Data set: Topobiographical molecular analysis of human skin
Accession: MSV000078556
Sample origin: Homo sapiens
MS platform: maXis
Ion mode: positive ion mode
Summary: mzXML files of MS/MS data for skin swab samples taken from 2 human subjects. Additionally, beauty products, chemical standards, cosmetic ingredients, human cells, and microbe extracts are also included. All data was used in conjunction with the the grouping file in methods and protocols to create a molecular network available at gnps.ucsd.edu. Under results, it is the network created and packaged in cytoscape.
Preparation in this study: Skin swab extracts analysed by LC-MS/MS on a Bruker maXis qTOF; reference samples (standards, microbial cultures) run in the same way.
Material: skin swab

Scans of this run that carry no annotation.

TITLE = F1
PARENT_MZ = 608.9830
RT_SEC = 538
Ion m/z,INTENSITY
115.112,11
117.091,5
157.126,4
173.154,22
174.152,5
175.132,5
214.155,7
231.194,11
233.175,10
243.176,4
269.717,5
270.220,7
289.234,5
291.215,6
298.739,5
301.221,4
301.720,4
327.760,4
347.284,5
356.780,4
365.128,5
385.796,5
597.956,37
598.455,32
598.958,10
599.457,9
600.433,13
600.931,15
601.432,6
606.469,82
606.826,4
606.970,100
607.469,41

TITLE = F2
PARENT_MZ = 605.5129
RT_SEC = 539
Ion m/z,INTENSITY
115.110,24
117.089,27
146.116,16
173.154,63
231.193,17
240.748,13
243.172,14
261.113,18
267.153,21
270.221,14
289.232,19
298.737,23
311.230,16
327.761,13
328.264,14
347.275,20
356.788,21
357.286,27
359.262,24
365.133,48
397.284,15
416.307,14
463.369,13
511.872,14
597.877,14
597.956,97
598.455,100
598.742,14
598.961,36
600.428,15
600.922,21
601.434,14
603.399,16

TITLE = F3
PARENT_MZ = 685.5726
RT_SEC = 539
Ion m/z,INTENSITY
157.126,43
199.132,21
239.183,25
246.885,20
261.227,19
324.307,18
337.104,32
342.869,19
353.172,19
365.139,23
367.137,59
429.282,19
495.280,18
496.269,80
552.332,100
553.336,73
554.343,25
571.728,21
608.391,35
609.399,49
645.199,21
651.467,20
664.457,22
665.456,97
666.461,41
677.016,33
677.175,21
682.560,20
682.820,22
683.515,32
683.549,23
683.988,25
684.019,37
685.579,23

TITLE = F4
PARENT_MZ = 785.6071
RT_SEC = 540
Ion m/z,INTENSITY
107.085,7
117.089,6
152.110,6
153.087,6
173.157,7
231.198,7
272.198,6
289.236,8
301.224,6
305.275,6
313.180,6
331.225,7
337.102,12
365.140,15
366.138,13
369.261,6
379.257,6
426.329,6
446.883,6
482.383,6
487.396,6
519.384,6
544.381,6
546.847,6
739.136,6
771.528,6
773.134,6
774.543,6
781.598,8
782.087,6
782.591,6
782.860,6
783.070,44
783.575,100
784.077,36

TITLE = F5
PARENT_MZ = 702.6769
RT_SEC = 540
Ion m/z,INTENSITY
133.086,3
163.073,7
173.161,4
195.118,4
250.211,3
280.267,3
281.256,3
309.279,14
310.276,3
311.294,6
343.152,3
344.150,3
355.073,3
360.186,5
365.137,100
366.136,5
412.195,3
414.852,3
429.265,4
469.889,3
699.631,3
700.026,4
700.536,6
700.830,3

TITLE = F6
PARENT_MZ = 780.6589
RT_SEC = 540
Ion m/z,INTENSITY
115.111,38
116.081,48
117.092,34
173.155,72
175.133,39
216.924,26
231.195,29
233.175,41
254.763,26
256.241,24
270.714,24
283.183,26
284.272,23
297.276,24
307.255,24
337.103,56
347.297,24
365.134,100
366.136,35
385.809,30
405.326,26
445.307,37
446.333,31
451.345,26
642.395,25
721.145,23
776.589,25
778.248,23
778.616,25
778.893,24

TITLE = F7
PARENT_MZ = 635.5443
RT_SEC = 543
Ion m/z,INTENSITY
115.110,100
173.015,37
173.155,56
214.169,41
231.191,40
233.168,37
283.260,70
321.109,38
329.263,40
330.245,40
337.106,43
356.783,37
365.138,84
415.822,44
429.272,37
485.344,37
503.356,43
592.052,38
626.969,100
627.473,63
627.995,67
628.512,38
629.456,75
629.949,57
632.586,70
633.447,70
633.547,63
633.997,51

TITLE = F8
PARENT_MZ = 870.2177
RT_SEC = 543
Ion m/z,INTENSITY
115.113,25
157.121,9
173.153,13
174.153,9
175.133,19
228.059,9
231.201,28
233.173,11
234.176,13
255.224,9
281.179,8
284.268,7
289.237,12
291.256,7
337.098,8
365.144,8
371.246,7
429.290,11
472.858,8
483.401,7
485.349,7
542.379,10
614.475,9
677.516,8
737.504,13
755.249,7
775.560,8
791.523,7
794.815,9
796.563,8
837.583,9
867.654,100
868.155,99
868.572,10
868.655,53

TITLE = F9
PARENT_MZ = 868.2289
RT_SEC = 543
Ion m/z,INTENSITY
115.078,23
115.111,28
117.091,49
133.094,22
173.155,100
174.154,20
176.135,36
191.161,24
212.180,18
233.176,25
255.229,19
256.244,22
272.198,22
292.231,18
322.312,22
327.297,27
337.111,18
356.779,21
366.137,21
388.179,19
407.321,19
531.332,21
554.737,18
559.400,19
733.390,19
798.929,21
803.110,21
859.693,24
864.591,18
864.742,24
865.682,34
866.616,21
866.702,28

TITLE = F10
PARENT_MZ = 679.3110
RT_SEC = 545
Ion m/z,INTENSITY
337.106,40
338.106,12
339.111,3
365.136,100
366.139,23
663.457,6

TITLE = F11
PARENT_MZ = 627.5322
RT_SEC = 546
Ion m/z,INTENSITY
115.111,53
116.115,18
125.138,20
173.153,100
174.157,32
175.129,19
214.153,32
231.197,57
232.195,27
233.173,39
269.722,34
270.222,36
272.197,21
289.234,33
298.742,29
311.890,19
334.159,20
336.764,20
359.260,21
372.101,20
385.813,54
405.323,29
423.327,18
429.284,17
473.338,20
476.341,19
488.338,18
561.406,18
617.960,18
621.117,21
624.118,20
624.805,29
625.123,42
625.187,18
625.428,21
625.464,30

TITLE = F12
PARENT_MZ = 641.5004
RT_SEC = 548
Ion m/z,INTENSITY
115.112,13
173.153,15
214.156,11
231.193,6
233.180,4
243.176,6
272.194,5
272.703,6
301.210,3
311.217,3
330.238,7
337.106,3
371.245,4
388.282,6
429.280,3
488.324,4
629.449,9
629.949,8
630.464,6
630.962,3
637.966,100
638.377,3
638.468,93
638.971,60
639.467,27
639.966,8

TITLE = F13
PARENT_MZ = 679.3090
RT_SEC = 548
Ion m/z,INTENSITY
283.261,7
327.076,3
337.104,48
338.106,15
339.114,4
365.137,100
366.139,29
663.444,5

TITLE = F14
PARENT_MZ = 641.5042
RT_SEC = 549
Ion m/z,INTENSITY
115.111,4
117.088,4
173.154,7
214.155,4
231.193,4
243.175,6
272.195,4
289.237,4
301.218,4
301.718,4
330.242,3
365.137,4
387.275,7
429.276,4
621.416,4
629.447,7
629.960,12
630.451,5
637.966,80
638.467,100
638.802,4
638.968,45
639.040,4
639.470,21
639.842,3
639.967,12

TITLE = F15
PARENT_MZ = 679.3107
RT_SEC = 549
Ion m/z,INTENSITY
337.105,49
338.110,13
365.135,100
366.139,25
367.143,4

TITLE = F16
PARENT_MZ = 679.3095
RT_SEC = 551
Ion m/z,INTENSITY
283.261,3
337.105,52
338.109,11
365.137,100
366.139,27
367.143,4
664.455,3
676.605,4
677.615,4

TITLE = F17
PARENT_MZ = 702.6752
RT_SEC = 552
Ion m/z,INTENSITY
97.104,5
111.074,4
163.076,5
170.963,5
173.153,7
185.890,4
196.141,4
214.154,4
217.188,4
232.200,4
243.101,5
261.198,3
272.199,5
283.257,3
297.094,4
297.279,4
301.214,7
309.279,8
310.279,4
311.295,8
328.276,6
337.223,4
343.158,8
354.350,4
365.134,100
366.132,5
371.103,4
417.301,4
467.311,4
481.410,4
482.365,4
491.389,4
550.410,4
683.532,4
699.535,4
700.178,4

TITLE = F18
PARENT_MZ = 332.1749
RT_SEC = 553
Ion m/z,INTENSITY
105.035,31
141.113,5
149.058,100
150.063,12
187.038,4
209.124,5
249.143,5
267.163,4

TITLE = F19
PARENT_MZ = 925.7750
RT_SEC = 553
Ion m/z,INTENSITY
116.076,3
117.091,6
173.154,13
175.131,3
231.194,5
283.264,3
291.221,6
309.283,6
313.232,3
323.888,4
355.072,3
405.322,3
446.295,4
461.279,3
793.577,3
830.801,4
844.600,3
921.419,5
922.012,100
922.435,5
922.764,4
923.015,35
923.768,4
924.019,11

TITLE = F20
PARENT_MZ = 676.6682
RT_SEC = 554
Ion m/z,INTENSITY
163.073,3
283.261,9
337.105,47
338.106,8
365.136,100
366.139,17

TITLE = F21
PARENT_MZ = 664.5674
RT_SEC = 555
Ion m/z,INTENSITY
101.099,41
117.090,59
173.154,100
269.250,41
275.161,44
280.167,46
290.243,44
301.213,46
302.222,42
304.952,39
328.265,46
337.108,42
353.078,59
365.135,98
395.305,44
495.255,56
596.487,44
631.955,46
643.140,47
655.998,83
656.496,90
657.006,73
657.513,41
658.799,41
658.972,41
659.738,41
661.450,54
661.536,41
662.493,58
662.837,42

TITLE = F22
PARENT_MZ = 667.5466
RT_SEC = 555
Ion m/z,INTENSITY
115.078,15
117.091,22
147.086,14
173.153,12
175.136,12
185.129,13
231.198,36
233.180,13
243.176,12
259.158,14
270.717,15
308.189,13
310.270,12
325.201,14
327.217,14
356.764,14
357.279,12
365.139,27
366.145,19
444.813,12
655.993,22
656.502,25
659.800,14
664.155,12
664.418,12
664.508,99
664.824,12
665.012,100
665.153,14
665.517,62
665.800,14
666.011,30

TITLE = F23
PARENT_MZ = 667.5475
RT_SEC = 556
Ion m/z,INTENSITY
115.112,14
117.091,11
173.154,8
175.132,8
233.172,18
234.185,6
269.724,8
270.217,8
289.229,6
307.750,6
327.761,5
329.242,6
354.088,6
389.257,8
405.323,7
601.427,6
655.997,17
656.498,12
657.500,7
658.473,6
664.510,94
665.008,100
665.353,7
665.512,61
666.014,29

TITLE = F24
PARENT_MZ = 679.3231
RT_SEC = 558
Ion m/z,INTENSITY
283.264,3
337.104,46
338.108,9
365.136,100
366.139,21
367.143,4

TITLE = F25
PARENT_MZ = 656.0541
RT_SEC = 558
Ion m/z,INTENSITY
115.111,29
117.089,17
173.152,100
177.118,19
231.194,74
233.176,49
241.198,17
243.178,20
251.180,24
269.253,17
269.719,44
272.192,24
279.199,18
289.237,26
298.741,33
299.239,22
307.254,20
309.271,36
327.765,36
337.103,55
338.110,64
339.110,45
340.116,23
359.760,31
365.131,34
365.290,24
366.286,32
388.276,18
501.867,18
599.447,18
617.455,21
652.455,22
652.504,26
652.714,18
653.447,17
654.517,32

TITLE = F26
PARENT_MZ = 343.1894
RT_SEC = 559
Ion m/z,INTENSITY
105.033,43
107.038,6
107.968,6
163.075,100
164.076,19
165.078,11
327.066,6
341.272,5
341.412,6

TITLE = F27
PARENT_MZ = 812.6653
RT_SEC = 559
Ion m/z,INTENSITY
113.058,8
115.076,8
115.113,17
117.091,21
133.087,10
173.155,30
175.129,14
217.149,11
231.202,17
268.852,9
283.269,16
299.742,9
311.215,9
337.103,13
365.137,100
366.140,37
367.136,13
427.300,10
449.302,8
473.299,10
485.350,9
499.338,22
572.098,10
669.455,8
808.504,10
808.680,13
809.610,82
809.943,10
810.113,90
810.618,93
810.871,10
811.115,22

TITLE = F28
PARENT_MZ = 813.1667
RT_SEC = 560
Ion m/z,INTENSITY
115.112,10
117.091,9
173.151,27
175.135,14
177.110,8
203.172,7
214.157,8
215.179,7
231.195,10
232.186,8
233.179,17
243.936,7
255.160,12
283.262,12
284.268,17
291.234,8
311.209,8
338.108,9
365.136,43
366.142,28
367.002,9
375.240,8
499.340,12
502.348,8
543.383,9
670.476,8
744.013,8
793.839,8
809.609,91
810.116,100
810.619,44
810.799,8
811.111,22
811.615,21

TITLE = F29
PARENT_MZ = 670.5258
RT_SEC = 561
Ion m/z,INTENSITY
115.111,3
173.152,7
365.132,4
658.478,4
658.977,4
659.482,4
666.990,60
667.491,100
667.991,48
668.493,14
668.993,5

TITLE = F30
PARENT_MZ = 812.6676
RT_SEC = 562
Ion m/z,INTENSITY
102.068,5
115.073,5
115.112,13
117.092,11
124.121,5
173.155,24
175.133,13
220.169,5
231.192,11
233.174,12
283.266,14
289.197,6
289.241,7
299.240,5
311.215,5
365.135,8
366.127,5
387.271,5
390.242,5
499.349,8
534.867,5
619.433,6
643.438,6
780.748,5
796.986,5
803.868,5
808.678,8
809.326,7
809.613,79
810.116,100
810.287,5
810.619,35
811.118,26
